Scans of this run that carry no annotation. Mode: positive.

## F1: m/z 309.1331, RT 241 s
307.188;100
280.086;83
270.165;76
265.936;82
239.867;68
215.982;77
212.007;71
198.009;83
177.986;71
157.002;74

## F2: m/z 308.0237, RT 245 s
266.997;17
221.016;35
212.007;100
198.013;19
189.005;62
179.999;26
166.002;22
144.006;19
139.002;18
118.085;16

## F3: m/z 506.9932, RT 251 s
409.004;81
381.018;51
317.671;52
317.061;100
314.049;63
313.102;62
216.000;61
193.033;53
138.966;58
98.984;50

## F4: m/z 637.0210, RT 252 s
346.049;39
346.011;100
345.665;34
254.046;58
252.969;44
241.029;37
230.983;44
215.023;56
187.035;40
148.083;36

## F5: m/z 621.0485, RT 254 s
434.056;10
430.997;14
429.021;20
424.015;9
331.017;9
239.004;9
237.997;16
236.997;100
147.002;14
132.985;18

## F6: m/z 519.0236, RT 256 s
423.014;89
342.055;45
327.014;44
310.056;44
307.096;46
267.128;50
230.093;45
229.137;47
216.986;44
215.016;100

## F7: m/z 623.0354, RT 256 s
429.029;12
334.042;7
237.998;7
236.998;100
230.068;6
223.000;6
206.030;6
156.990;6
147.004;6
132.986;15

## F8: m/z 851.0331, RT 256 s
809.006;47
808.002;89
660.966;40
658.998;100
657.037;42
657.003;48
628.718;40
464.959;47
426.205;39
215.017;43

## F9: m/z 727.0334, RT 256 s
537.987;89
534.998;70
533.066;34
531.507;33
441.997;54
437.011;47
405.006;41
339.030;100
215.022;34
198.954;38

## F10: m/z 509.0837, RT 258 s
415.015;18
373.041;19
321.067;21
317.057;100
316.094;18
289.113;18
289.062;19
238.932;17
220.102;18
128.075;18

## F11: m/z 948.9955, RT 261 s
569.885;49
565.936;48
564.951;79
563.882;41
448.895;73
444.984;41
350.937;53
315.074;100
252.972;42
215.016;78

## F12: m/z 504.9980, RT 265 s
407.030;47
406.166;50
316.099;100
309.030;48
271.084;53
228.058;55
213.026;49
185.070;48
167.999;48
127.026;47

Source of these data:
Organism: Mus musculus
Acquired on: maXis
Study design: Mass spectrometry of mouse samples from a maternal immune stimulation model of autism. Samples cover feces, intestine, cecum, brain and serum, plus plant feed and control runs.
Material: feces
Study: Autism MIA mouse model 20140808
